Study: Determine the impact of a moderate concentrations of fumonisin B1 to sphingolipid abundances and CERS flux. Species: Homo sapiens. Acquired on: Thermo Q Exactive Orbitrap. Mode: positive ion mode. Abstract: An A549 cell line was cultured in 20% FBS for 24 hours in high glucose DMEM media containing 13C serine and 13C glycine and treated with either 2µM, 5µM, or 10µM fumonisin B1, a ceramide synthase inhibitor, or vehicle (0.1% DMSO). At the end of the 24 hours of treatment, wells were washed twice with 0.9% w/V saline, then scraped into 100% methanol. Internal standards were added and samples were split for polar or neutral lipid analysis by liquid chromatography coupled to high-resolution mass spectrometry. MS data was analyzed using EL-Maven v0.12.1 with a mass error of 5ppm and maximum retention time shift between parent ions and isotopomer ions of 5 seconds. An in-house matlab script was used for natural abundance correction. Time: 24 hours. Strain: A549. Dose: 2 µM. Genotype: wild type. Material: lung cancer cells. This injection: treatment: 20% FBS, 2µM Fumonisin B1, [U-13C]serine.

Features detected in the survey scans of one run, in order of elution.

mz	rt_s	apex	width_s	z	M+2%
506.442	664	2.0e5	9	-	-
1630.102	665	1.0e6	4	1	37
1671.144	665	5.5e5	4	1	-
776.521	665	4.4e5	7	1	-
532.466	665	3.0e5	16	-	-
853.508	665	2.6e5	4	-	-
1603.089	665	2.6e5	6	-	-
1480.889	665	2.5e5	3	-	-
811.530	665	2.2e5	5	-	-
563.540	665	2.1e5	6	-	-
892.591	665	9.5e5	4	1	-
834.526	665	5.5e5	9	1	-
760.201	665	4.9e5	6	-	-
1627.090	665	4.9e5	4	-	-
875.565	665	3.8e5	5	1	-
547.472	665	3.6e5	9	-	-
802.369	665	3.1e5	4	-	-
738.543	665	2.9e5	5	-	-
1690.110	665	2.7e5	7	-	-
1765.134	665	2.7e5	2	-	-
762.200	665	2.6e5	4	-	-
1545.086	665	2.4e5	5	1	-
642.629	665	2.4e5	4	-	-
1439.882	665	2.1e5	4	-	-
694.481	665	2.0e5	4	-	-
793.559	666	1.8e6	13	-	-
615.535	666	1.6e6	5	1	-
1647.143	666	4.0e5	3	1	-
517.447	666	3.9e5	23	-	-
851.565	666	3.8e5	4	1	-
1605.096	666	3.6e5	6	-	-
786.565	666	3.1e5	7	-	-
972.801	666	3.1e5	26	-	-
736.585	666	3.0e5	6	-	-
768.494	666	2.3e5	8	-	-
872.617	666	2.1e5	4	-	-
996.803	666	1.8e5	4	-	-
974.269	666	1.7e5	5	-	-
778.596	666	1.7e5	4	-	-
1817.165	666	1.6e5	4	-	-
